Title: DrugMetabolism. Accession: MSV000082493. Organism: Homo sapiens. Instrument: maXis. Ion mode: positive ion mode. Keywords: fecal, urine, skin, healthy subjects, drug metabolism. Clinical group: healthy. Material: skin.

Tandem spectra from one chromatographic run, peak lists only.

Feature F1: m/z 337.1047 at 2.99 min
```text
132.0405 [9]
141.0882 [16]
169.0992 [9]
189.0915 [10]
195.0642 [11]
196.0715 [10]
215.0953 [10]
230.0712 [13]
231.0658 [8]
233.0854 [9]
233.1082 [8]
248.0764 [10]
255.1252 [13]
257.1205 [9]
260.1180 [9]
267.0560 [10]
268.0488 [11]
285.0653 [12]
285.1328 [9]
285.2103 [14]
292.1198 [9]
300.2414 [10]
325.0447 [9]
328.1175 [10]
330.9995 [10]
335.1267 [30]
335.1835 [334]
337.1053 [999]
```

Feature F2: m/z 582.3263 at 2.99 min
```text
89.0555 [265]
90.0571 [31]
102.0668 [31]
124.0758 [77]
133.0819 [348]
134.0820 [64]
146.0905 [33]
155.0963 [168]
168.1035 [56]
177.1120 [303]
178.1203 [33]
184.0777 [35]
188.1016 [50]
199.1251 [74]
221.1365 [88]
243.1508 [97]
265.1444 [56]
267.1604 [54]
287.1714 [42]
298.1691 [35]
335.1820 [34]
337.1042 [101]
373.1128 [36]
421.1462 [37]
579.3201 [75]
579.8317 [51]
580.3648 [36]
582.3234 [999]
```

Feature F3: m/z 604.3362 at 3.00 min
```text
87.0393 [22]
89.0544 [74]
124.0758 [36]
133.0831 [77]
155.0998 [52]
164.1020 [29]
177.1070 [110]
179.0672 [21]
189.0499 [24]
199.1257 [23]
221.1372 [66]
266.1707 [25]
309.7056 [21]
335.1818 [21]
337.1076 [31]
337.2107 [20]
352.2176 [21]
365.1325 [56]
393.1860 [27]
543.0136 [21]
549.8139 [22]
593.3558 [29]
601.2441 [21]
601.3365 [57]
601.8624 [69]
602.3342 [41]
602.3580 [54]
604.3370 [999]
```

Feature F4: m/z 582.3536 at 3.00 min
```text
80.0481 [201]
89.0540 [970]
124.0760 [230]
133.0834 [999]
146.0908 [313]
155.0967 [353]
160.0464 [176]
177.1104 [730]
199.1269 [363]
201.1198 [196]
243.1433 [235]
263.1240 [191]
267.1508 [235]
273.0778 [250]
337.1123 [558]
338.1086 [367]
339.1298 [274]
353.1597 [176]
355.1186 [196]
400.0502 [176]
423.1830 [181]
424.7742 [166]
446.0585 [176]
579.3066 [411]
579.3414 [392]
579.8395 [255]
580.2922 [240]
580.3370 [181]
```

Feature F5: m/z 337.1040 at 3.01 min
```text
133.0833 [10]
156.0339 [8]
167.0797 [9]
170.0529 [8]
174.0857 [9]
179.1000 [8]
181.1185 [12]
183.1122 [16]
194.0777 [8]
196.0593 [14]
202.1073 [16]
204.1390 [8]
205.1417 [9]
207.0500 [11]
209.1227 [11]
217.1241 [8]
217.9808 [9]
223.1337 [10]
230.0682 [10]
232.1301 [10]
236.0546 [8]
237.1052 [8]
275.0688 [13]
301.1701 [11]
303.1445 [8]
317.0416 [12]
335.1823 [353]
337.1052 [999]
```

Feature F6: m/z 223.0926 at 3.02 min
```text
101.0972 [40]
105.0259 [38]
115.0346 [72]
119.0815 [76]
135.1155 [61]
139.8862 [55]
147.0801 [55]
149.0909 [63]
156.9804 [50]
160.0586 [84]
162.0922 [44]
165.0878 [46]
172.1146 [67]
172.9860 [42]
176.1045 [46]
177.9459 [42]
182.0775 [46]
196.0793 [76]
197.0988 [63]
199.9970 [46]
202.1080 [67]
206.0838 [38]
207.1408 [38]
208.0657 [36]
209.0556 [55]
211.0349 [40]
221.1176 [50]
223.0926 [999]
```

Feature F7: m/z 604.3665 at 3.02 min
```text
79.0486 [281]
89.0577 [342]
95.0798 [369]
124.0751 [383]
130.0681 [287]
133.0848 [930]
164.0693 [308]
177.1091 [890]
191.1424 [260]
243.1546 [287]
265.1359 [253]
277.1028 [999]
278.1067 [335]
291.0984 [301]
305.1275 [260]
309.1914 [575]
323.1800 [274]
335.1908 [342]
337.1073 [896]
349.1966 [322]
351.1799 [643]
363.1734 [281]
365.1613 [349]
400.1545 [267]
440.0783 [294]
492.1693 [322]
541.1365 [253]
601.3227 [308]
```

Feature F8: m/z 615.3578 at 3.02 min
```text
131.0638 [336]
133.0825 [896]
144.0739 [715]
155.0900 [422]
166.0900 [439]
177.1149 [370]
188.1001 [999]
210.1179 [594]
221.1329 [474]
265.1586 [456]
277.1069 [801]
305.1337 [921]
351.1815 [388]
351.2158 [362]
357.1453 [353]
363.1793 [491]
365.1843 [310]
403.1399 [370]
417.1635 [353]
487.1665 [336]
495.8032 [431]
569.2914 [336]
611.8228 [336]
612.3448 [637]
612.8333 [508]
613.2369 [758]
613.3522 [740]
615.3513 [689]
```

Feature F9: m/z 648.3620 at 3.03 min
```text
89.0542 [91]
101.0539 [29]
133.0832 [77]
144.0760 [36]
177.1111 [98]
199.1256 [47]
210.1143 [33]
229.0551 [24]
232.1296 [34]
265.1605 [35]
298.1755 [32]
305.1361 [168]
333.1677 [31]
335.1848 [45]
337.1049 [509]
337.1683 [31]
338.1053 [100]
338.1356 [28]
407.1443 [42]
443.1940 [73]
512.5372 [29]
612.3033 [26]
637.3658 [40]
637.8662 [49]
645.3256 [48]
645.8704 [87]
646.3735 [90]
648.3593 [999]
```

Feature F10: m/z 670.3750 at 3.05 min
```text
111.0703 [37]
133.0833 [35]
151.0751 [37]
166.0912 [106]
177.1086 [76]
199.0634 [33]
221.1390 [44]
233.0709 [40]
270.1613 [30]
271.1685 [33]
343.0999 [32]
351.2185 [39]
355.2155 [35]
375.2302 [30]
379.1933 [32]
381.1773 [40]
437.7717 [32]
455.2658 [30]
495.2089 [32]
512.5699 [51]
520.2358 [34]
659.8857 [46]
667.3566 [75]
667.8701 [52]
667.9009 [64]
668.3983 [68]
668.8458 [36]
670.3751 [999]
```

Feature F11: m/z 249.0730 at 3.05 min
```text
83.0799 [151]
95.0859 [198]
97.0590 [155]
129.0497 [999]
137.0994 [118]
147.1134 [94]
163.1111 [118]
167.1120 [94]
179.1295 [137]
181.0956 [160]
183.0844 [155]
189.1247 [104]
205.1782 [146]
207.0558 [141]
215.0220 [137]
220.1059 [245]
220.1341 [94]
227.1088 [108]
232.0601 [118]
233.0813 [118]
249.0726 [500]
```

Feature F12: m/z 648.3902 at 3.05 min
```text
89.0550 [198]
124.0757 [48]
133.0817 [257]
144.0713 [45]
155.0972 [129]
177.1085 [163]
199.1225 [148]
221.1356 [130]
263.1566 [71]
265.1609 [89]
275.1630 [51]
291.0833 [54]
291.1544 [55]
335.1442 [110]
337.1043 [999]
338.1067 [228]
339.1365 [48]
351.2039 [115]
353.1795 [47]
353.2236 [45]
361.1639 [45]
367.1929 [88]
388.1063 [45]
441.2719 [46]
507.6164 [46]
588.9349 [50]
644.8235 [76]
645.8967 [83]
```

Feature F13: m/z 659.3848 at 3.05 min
```text
89.0558 [110]
107.0414 [112]
131.0717 [137]
133.0831 [244]
140.0412 [112]
144.0732 [203]
175.0867 [93]
178.1023 [95]
181.0471 [999]
181.1011 [95]
232.1269 [139]
237.1482 [112]
265.8174 [95]
276.1572 [132]
281.1530 [156]
295.1842 [93]
316.1197 [169]
337.1073 [188]
343.1042 [459]
365.1231 [142]
365.1989 [154]
367.1361 [110]
367.2158 [149]
416.1498 [100]
422.1773 [103]
511.5270 [122]
656.3529 [178]
659.3784 [139]
```

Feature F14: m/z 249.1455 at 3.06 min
```text
129.0464 [70]
148.0801 [12]
153.0900 [12]
157.1180 [13]
176.0793 [14]
178.9971 [19]
180.9423 [13]
182.0662 [20]
182.1116 [15]
183.0378 [13]
191.9530 [12]
193.0855 [18]
209.0709 [18]
210.0570 [18]
211.9323 [30]
212.0880 [14]
215.0139 [12]
215.0620 [15]
220.0947 [19]
225.0895 [12]
227.1145 [14]
229.1004 [13]
230.1268 [19]
232.1272 [13]
233.1129 [12]
236.0938 [14]
241.1118 [16]
249.1461 [999]
```

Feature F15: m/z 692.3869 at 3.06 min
```text
93.0640 [79]
131.0840 [102]
133.0831 [125]
146.0835 [77]
166.0865 [71]
181.0481 [140]
199.1453 [90]
221.1382 [131]
225.1301 [64]
254.1454 [128]
263.1675 [76]
265.1573 [67]
281.1003 [74]
337.1100 [95]
353.1938 [80]
365.1371 [141]
365.2003 [82]
377.1501 [94]
377.1942 [67]
379.1783 [71]
438.2700 [74]
441.1809 [67]
455.2662 [67]
607.3529 [69]
689.3799 [79]
689.9051 [141]
690.4127 [135]
692.3868 [999]
```

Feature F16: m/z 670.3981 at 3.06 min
```text
79.0477 [434]
89.0532 [749]
124.0784 [513]
133.0621 [736]
163.0689 [407]
177.1118 [644]
193.7940 [421]
201.1447 [473]
237.1443 [434]
243.1577 [854]
271.1644 [421]
272.1231 [513]
287.1730 [407]
326.1600 [407]
353.1876 [723]
379.2069 [486]
379.7063 [421]
389.0470 [407]
403.0989 [421]
458.1436 [565]
484.7418 [486]
507.0860 [578]
544.2901 [407]
558.9152 [591]
667.1833 [486]
667.3691 [999]
668.2723 [434]
668.3541 [644]
```

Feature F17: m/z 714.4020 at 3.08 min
```text
89.0542 [104]
123.0807 [72]
133.0804 [184]
177.1091 [145]
221.1121 [112]
221.1335 [110]
265.1458 [78]
273.7013 [74]
349.1325 [118]
367.2203 [102]
371.1106 [143]
383.2191 [90]
391.1759 [100]
391.2086 [102]
413.1744 [86]
448.2748 [76]
448.9769 [74]
566.7616 [88]
569.6955 [80]
593.2178 [76]
601.4536 [74]
629.3336 [76]
684.4256 [82]
693.6342 [76]
711.4025 [116]
711.9215 [141]
712.4279 [155]
714.3989 [999]
```

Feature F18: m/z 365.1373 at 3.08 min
```text
98.0641 [26]
149.0185 [25]
149.0679 [21]
149.0921 [22]
150.1292 [18]
154.0925 [20]
168.0705 [18]
213.1267 [25]
214.0830 [25]
215.0594 [37]
223.0388 [25]
223.0842 [30]
243.1514 [22]
259.0490 [19]
274.1315 [22]
285.0593 [30]
286.1376 [27]
287.1401 [21]
294.0830 [21]
301.1372 [19]
325.1324 [22]
329.1503 [21]
332.1487 [135]
333.1545 [38]
334.0641 [25]
347.1888 [46]
363.1816 [150]
365.1356 [999]
```

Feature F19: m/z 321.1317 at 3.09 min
```text
97.0592 [13]
113.0911 [10]
123.0386 [16]
132.9789 [12]
145.1003 [10]
167.0828 [16]
179.0899 [12]
183.1112 [13]
187.0750 [11]
207.0958 [12]
214.0989 [17]
215.0609 [12]
227.1015 [16]
228.1235 [15]
235.1026 [13]
237.1426 [15]
243.1046 [12]
245.1166 [16]
247.0707 [13]
252.9963 [11]
257.0641 [12]
281.0086 [11]
288.0790 [11]
299.0181 [14]
301.1696 [11]
306.9818 [11]
319.1138 [218]
321.1311 [999]
```

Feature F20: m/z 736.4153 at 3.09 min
```text
133.0799 [218]
151.0706 [136]
171.1131 [130]
268.1815 [105]
285.1824 [113]
293.1713 [122]
316.1415 [139]
330.3210 [125]
337.1036 [116]
366.0514 [105]
367.1753 [113]
369.2120 [108]
377.1671 [108]
381.1022 [127]
388.2234 [144]
407.2137 [159]
409.2049 [139]
410.1667 [108]
414.9164 [110]
423.2176 [164]
425.1741 [125]
458.1482 [125]
461.1074 [119]
596.5988 [116]
606.8687 [116]
631.9791 [139]
734.4277 [159]
736.4140 [999]
```

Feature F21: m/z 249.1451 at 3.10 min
```text
97.0625 [46]
111.0792 [38]
160.1109 [31]
166.9714 [41]
175.0014 [35]
193.0545 [34]
197.0543 [63]
204.0690 [27]
205.1003 [31]
208.9420 [23]
222.1492 [32]
228.0510 [24]
247.0901 [24]
249.1456 [999]
```

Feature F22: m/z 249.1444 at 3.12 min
```text
93.0619 [23]
105.0284 [28]
117.0888 [40]
129.0900 [22]
155.9744 [28]
160.0959 [27]
163.1095 [23]
167.0700 [30]
175.0415 [28]
178.0938 [37]
183.0491 [36]
189.1324 [25]
191.1483 [28]
193.0983 [35]
195.1125 [22]
215.0202 [51]
220.1029 [25]
221.1152 [27]
222.1469 [33]
223.1991 [25]
226.0126 [38]
227.0694 [39]
229.1168 [41]
233.1947 [25]
241.1232 [31]
242.0882 [32]
247.0737 [35]
249.1451 [999]
```

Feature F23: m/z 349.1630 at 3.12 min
```text
99.0387 [101]
123.0361 [40]
135.0678 [38]
141.0897 [46]
143.0362 [44]
151.1092 [37]
153.0506 [38]
153.0913 [57]
165.0628 [41]
165.0982 [54]
180.0736 [37]
181.1248 [37]
187.0642 [47]
187.9944 [38]
191.0597 [88]
207.1126 [43]
233.1544 [57]
235.0921 [46]
244.1460 [46]
265.1363 [37]
271.0455 [43]
293.1692 [57]
315.1420 [51]
347.1136 [38]
347.1408 [74]
347.1840 [243]
347.2392 [65]
349.1650 [999]
```

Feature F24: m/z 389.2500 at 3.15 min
```text
81.0681 [23]
105.0273 [23]
149.0917 [25]
155.0314 [38]
165.1245 [26]
203.0982 [28]
207.0988 [27]
219.0514 [28]
229.0749 [26]
235.0917 [40]
247.0748 [25]
250.9529 [29]
277.0793 [37]
282.0770 [36]
285.1588 [25]
297.1306 [36]
304.1214 [25]
337.1072 [28]
351.1063 [24]
351.1787 [32]
357.0025 [24]
357.1249 [33]
378.6709 [30]
379.1045 [34]
387.2022 [44]
387.2303 [31]
387.7000 [28]
389.2502 [999]
```

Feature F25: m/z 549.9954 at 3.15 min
```text
80.0472 [65]
89.0537 [104]
102.0598 [50]
133.0784 [43]
146.0237 [35]
146.0934 [57]
155.0959 [62]
166.0961 [46]
168.0948 [80]
175.1094 [37]
177.1098 [66]
197.1101 [32]
212.1315 [31]
233.0781 [141]
315.0753 [34]
321.1342 [33]
326.9468 [33]
337.1041 [999]
338.1062 [201]
378.1478 [33]
398.9239 [31]
417.1556 [31]
436.2332 [45]
500.2199 [32]
547.2607 [61]
547.2988 [84]
548.0450 [31]
548.3015 [36]
```

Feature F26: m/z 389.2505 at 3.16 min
```text
122.0616 [24]
165.0896 [22]
168.1035 [18]
174.9134 [18]
177.1076 [18]
184.1248 [19]
209.1183 [19]
213.0729 [19]
213.1078 [20]
221.0873 [19]
231.0786 [18]
247.0838 [19]
300.1599 [24]
305.2214 [21]
312.1155 [29]
319.0915 [19]
328.1342 [18]
333.1585 [20]
337.1093 [24]
340.6831 [30]
345.2468 [19]
353.1649 [21]
357.1030 [21]
369.1866 [28]
369.2195 [28]
373.2430 [20]
387.1685 [37]
389.2514 [999]
```

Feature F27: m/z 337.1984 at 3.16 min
```text
123.1213 [42]
124.9873 [38]
155.1027 [63]
156.1037 [50]
167.1076 [35]
189.1233 [32]
197.0085 [33]
197.0413 [37]
200.0549 [34]
207.0992 [45]
219.0768 [32]
233.1046 [35]
234.0726 [33]
245.0490 [39]
288.1192 [32]
299.1989 [30]
309.1706 [46]
316.0143 [37]
321.1547 [39]
326.1765 [32]
335.1461 [188]
335.1824 [368]
337.1976 [999]
```

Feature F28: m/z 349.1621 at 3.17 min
```text
122.0627 [11]
125.0382 [9]
139.0707 [10]
143.0920 [9]
151.1223 [9]
161.0936 [8]
171.1015 [9]
187.1185 [9]
205.0826 [9]
207.1028 [15]
209.0896 [9]
217.1188 [10]
233.0742 [13]
235.0984 [16]
247.0792 [9]
248.0848 [10]
250.0761 [10]
261.1292 [9]
267.1580 [14]
269.0907 [9]
275.1989 [10]
285.1552 [10]
310.2139 [9]
329.1507 [11]
339.1703 [11]
347.1119 [17]
347.1405 [42]
349.1630 [999]
```

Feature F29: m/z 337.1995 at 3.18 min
```text
81.0655 [21]
83.0458 [26]
99.0389 [31]
145.1005 [24]
151.0771 [36]
165.0655 [23]
167.0668 [57]
168.0733 [24]
173.0968 [23]
175.1164 [22]
176.0631 [23]
181.0475 [30]
187.1011 [22]
197.0787 [25]
218.0849 [32]
243.0768 [25]
244.1175 [23]
250.1366 [25]
258.9647 [24]
281.0521 [23]
287.1451 [23]
291.1941 [23]
303.1725 [27]
311.3656 [27]
319.1647 [25]
335.1456 [45]
335.1821 [241]
337.1987 [999]
```

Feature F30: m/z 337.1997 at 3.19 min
```text
85.0581 [42]
125.0862 [78]
133.0998 [38]
137.0099 [42]
137.0575 [42]
145.0983 [43]
155.0994 [40]
158.1145 [43]
174.0821 [45]
176.0234 [67]
212.0971 [51]
213.1077 [50]
214.0642 [48]
215.1636 [46]
221.1141 [66]
225.0976 [61]
226.0752 [61]
241.1172 [42]
257.0369 [46]
261.1137 [46]
262.1190 [40]
267.1436 [51]
276.1489 [51]
299.7150 [61]
319.2017 [45]
335.1555 [83]
335.1874 [359]
337.1991 [999]
```

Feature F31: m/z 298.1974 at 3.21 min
```text
85.0577 [122]
105.0281 [132]
123.0691 [79]
125.0907 [191]
126.0918 [92]
126.9761 [86]
127.0908 [132]
145.1005 [79]
149.0915 [96]
152.0635 [89]
160.9841 [86]
184.0486 [115]
186.1222 [96]
191.0908 [89]
195.0393 [89]
199.0967 [82]
213.0784 [92]
219.0856 [82]
221.1145 [102]
222.1436 [96]
231.0647 [109]
250.1363 [109]
273.1317 [96]
283.0254 [132]
289.1685 [102]
290.1458 [112]
295.0844 [86]
298.1989 [999]
```

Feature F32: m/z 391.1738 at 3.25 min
```text
83.0798 [32]
97.0965 [27]
111.0769 [27]
143.1023 [95]
147.1022 [28]
157.0845 [44]
158.0749 [36]
189.1080 [59]
203.1268 [39]
217.1403 [34]
218.1454 [30]
221.1180 [29]
227.1257 [108]
231.1207 [163]
232.1237 [43]
233.0778 [66]
235.0907 [34]
245.1398 [123]
308.1524 [39]
335.1824 [47]
355.2074 [170]
373.1374 [34]
373.2227 [427]
374.2328 [108]
376.2221 [30]
389.1931 [215]
389.2261 [86]
391.1700 [999]
```

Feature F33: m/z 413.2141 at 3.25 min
```text
120.0825 [35]
153.0886 [37]
162.0955 [36]
165.0885 [32]
165.1083 [43]
167.0547 [41]
167.1078 [47]
181.0413 [32]
189.1186 [64]
197.0692 [32]
222.1316 [37]
225.1252 [34]
253.1380 [43]
300.1290 [49]
308.1302 [32]
313.1465 [34]
317.0532 [38]
329.1950 [32]
342.1370 [42]
367.1947 [39]
373.1476 [41]
379.2168 [50]
393.1977 [43]
411.1707 [59]
411.1943 [101]
411.2326 [34]
411.2681 [47]
413.2152 [999]
```

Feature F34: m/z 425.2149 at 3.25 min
```text
95.0417 [102]
125.0537 [96]
169.0865 [90]
175.1067 [90]
181.0477 [90]
193.1338 [141]
195.0886 [106]
202.1155 [93]
221.0676 [106]
223.1017 [131]
225.0973 [131]
231.1329 [99]
239.1297 [227]
246.1361 [102]
249.1415 [135]
254.1141 [160]
285.0167 [118]
291.1660 [106]
291.2180 [122]
321.1508 [109]
351.1901 [90]
364.0876 [106]
369.2001 [96]
390.2841 [90]
407.2310 [131]
409.0997 [141]
423.2026 [958]
425.2136 [999]
```

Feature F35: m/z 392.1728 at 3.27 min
```text
107.0834 [507]
127.0358 [388]
183.0965 [418]
188.0824 [403]
227.1263 [492]
231.1393 [760]
233.1151 [462]
235.0679 [492]
237.1560 [552]
245.1303 [836]
262.1115 [388]
267.0696 [418]
268.1122 [537]
270.0943 [462]
276.1250 [731]
294.2141 [373]
306.2076 [388]
308.9785 [448]
313.1687 [403]
317.1820 [611]
337.0952 [388]
349.1802 [388]
354.2056 [492]
370.8482 [701]
373.2261 [999]
374.2271 [760]
389.2080 [597]
390.1918 [970]
```

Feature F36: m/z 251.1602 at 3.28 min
```text
109.0627 [48]
137.0524 [39]
140.0610 [48]
147.1062 [54]
149.0874 [42]
157.0633 [66]
161.0160 [44]
177.0862 [42]
181.1244 [37]
182.1095 [62]
193.0635 [79]
196.0805 [46]
200.0066 [54]
200.0460 [50]
207.0124 [39]
208.9443 [44]
219.0093 [48]
220.1006 [41]
228.0379 [48]
229.0831 [35]
235.1702 [37]
251.1597 [999]
```

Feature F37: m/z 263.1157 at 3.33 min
```text
105.0302 [41]
139.0362 [28]
218.0964 [23]
220.0911 [23]
245.1093 [23]
246.1579 [23]
261.1093 [999]
263.1136 [286]
```

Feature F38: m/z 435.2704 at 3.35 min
```text
109.0148 [29]
151.1269 [34]
196.1391 [29]
205.1229 [39]
215.1032 [32]
220.1090 [31]
233.0922 [41]
235.0932 [30]
235.1151 [30]
237.1074 [59]
241.0964 [31]
277.1412 [46]
284.1335 [38]
317.0774 [31]
317.1465 [64]
333.1784 [29]
337.2488 [31]
375.1738 [34]
377.2062 [36]
401.2096 [64]
415.2207 [29]
417.1880 [46]
417.2599 [46]
428.0516 [33]
433.1734 [62]
433.2168 [151]
433.2555 [143]
435.2716 [999]
```

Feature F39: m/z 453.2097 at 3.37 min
```text
160.9864 [65]
179.0752 [69]
189.1294 [63]
205.1248 [65]
209.0753 [63]
213.8189 [63]
242.0736 [67]
249.1432 [92]
261.1046 [105]
291.1583 [82]
301.1053 [75]
306.0359 [63]
311.0612 [73]
312.9784 [65]
325.1298 [63]
333.1356 [118]
334.0941 [78]
335.1866 [455]
336.0609 [80]
337.0946 [65]
352.2328 [67]
377.1893 [76]
393.2279 [153]
433.2498 [76]
450.2318 [71]
450.2554 [94]
451.2673 [968]
453.2079 [999]
```

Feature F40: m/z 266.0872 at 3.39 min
```text
105.0283 [999]
106.0336 [252]
121.0983 [124]
123.0784 [124]
126.0562 [133]
127.1089 [262]
155.1036 [147]
157.0519 [157]
163.0753 [814]
164.0731 [128]
182.9754 [195]
185.0532 [128]
194.9673 [114]
196.9959 [128]
200.9889 [219]
204.1358 [124]
207.0356 [238]
209.0928 [133]
210.9993 [171]
233.0834 [133]
235.0022 [171]
238.0517 [138]
242.9883 [128]
244.1227 [128]
247.1344 [128]
250.1647 [128]
253.0191 [252]
266.0838 [338]
```

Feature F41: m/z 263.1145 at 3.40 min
```text
105.0281 [67]
214.2165 [23]
261.1090 [999]
263.1128 [339]
```

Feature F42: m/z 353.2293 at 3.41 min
```text
114.0849 [30]
163.0751 [33]
178.0952 [30]
185.1269 [30]
189.1475 [33]
208.1006 [29]
209.1284 [41]
214.1104 [27]
215.0238 [40]
215.0616 [29]
232.1015 [30]
233.1125 [55]
239.1146 [46]
257.8609 [31]
258.0947 [28]
260.0944 [37]
287.1362 [44]
295.0811 [32]
299.1664 [46]
317.1035 [30]
320.9260 [38]
329.0598 [44]
331.0558 [44]
334.0500 [34]
339.2048 [33]
344.7074 [42]
351.2104 [253]
353.2304 [999]
```

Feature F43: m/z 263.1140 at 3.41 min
```text
261.1095 [999]
263.1153 [351]
```

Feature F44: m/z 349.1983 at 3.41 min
```text
81.0635 [24]
105.0314 [21]
109.0980 [22]
111.1135 [15]
114.0587 [16]
117.0663 [19]
125.0954 [18]
149.0586 [16]
193.1197 [16]
207.0947 [27]
213.0784 [16]
229.0605 [33]
233.1108 [16]
245.1092 [17]
245.9754 [16]
251.1385 [16]
251.2270 [26]
255.0535 [16]
291.1265 [18]
293.1670 [21]
298.1543 [17]
303.1640 [18]
304.0363 [17]
315.1961 [27]
319.1472 [16]
347.1481 [153]
347.1869 [38]
349.1984 [999]
```

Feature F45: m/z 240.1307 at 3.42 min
```text
105.0289 [243]
117.0869 [106]
163.0732 [999]
164.0761 [81]
```

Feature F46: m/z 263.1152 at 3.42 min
```text
253.0137 [23]
261.1092 [999]
263.1153 [323]
```

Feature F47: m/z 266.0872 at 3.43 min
```text
81.0298 [199]
91.0501 [95]
99.0478 [95]
105.0296 [999]
117.0913 [148]
128.9623 [80]
145.9635 [77]
147.1145 [83]
151.1120 [89]
153.9896 [77]
155.1140 [77]
163.0750 [261]
165.0678 [74]
181.0056 [89]
182.9740 [104]
190.9701 [95]
193.9726 [104]
195.9396 [83]
196.9467 [98]
200.9881 [119]
207.0307 [133]
212.9828 [169]
229.9833 [95]
230.9900 [130]
252.0228 [169]
253.0148 [875]
254.0164 [98]
255.0211 [219]
```

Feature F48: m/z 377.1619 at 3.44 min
```text
197.0819 [65]
206.0866 [34]
258.1007 [999]
259.1040 [54]
295.0856 [42]
313.0942 [23]
```

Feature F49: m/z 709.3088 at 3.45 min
```text
183.0029 [46]
186.1127 [51]
215.0224 [59]
245.0701 [134]
291.1568 [66]
306.1942 [47]
314.1959 [54]
319.1046 [50]
365.1304 [70]
366.1215 [48]
425.2619 [70]
459.2704 [50]
462.2568 [48]
469.1021 [52]
469.1722 [51]
469.2331 [54]
471.1916 [999]
472.1949 [249]
473.1993 [55]
478.2393 [54]
478.6602 [59]
485.3113 [52]
560.3282 [48]
633.3827 [52]
688.3710 [48]
706.3752 [55]
707.2841 [63]
707.4224 [62]
```

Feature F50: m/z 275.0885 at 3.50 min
```text
119.9022 [25]
124.0796 [41]
133.0860 [26]
141.0798 [26]
157.0840 [75]
167.1017 [31]
170.0838 [27]
176.0596 [69]
180.1488 [34]
192.0491 [33]
193.0504 [25]
203.0747 [27]
207.0403 [25]
211.9211 [26]
213.0865 [38]
217.0394 [37]
217.1932 [27]
223.0271 [32]
229.9944 [31]
231.0256 [28]
239.0928 [32]
243.0833 [25]
245.1448 [46]
247.2035 [31]
265.1176 [32]
267.1259 [32]
273.1461 [25]
275.0887 [999]
```

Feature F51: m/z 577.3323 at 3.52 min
```text
133.0813 [47]
135.0769 [56]
165.0730 [36]
175.1015 [36]
180.9895 [38]
218.1161 [41]
221.0991 [43]
221.1482 [45]
261.1091 [281]
262.1140 [83]
337.1035 [999]
338.1092 [223]
339.1074 [42]
341.7003 [37]
365.1281 [77]
366.1399 [73]
367.2020 [38]
382.6987 [39]
387.2235 [38]
411.2020 [50]
415.2291 [47]
437.2439 [54]
463.2648 [70]
541.2830 [49]
559.3185 [44]
575.2784 [127]
575.3212 [186]
577.3278 [306]
```
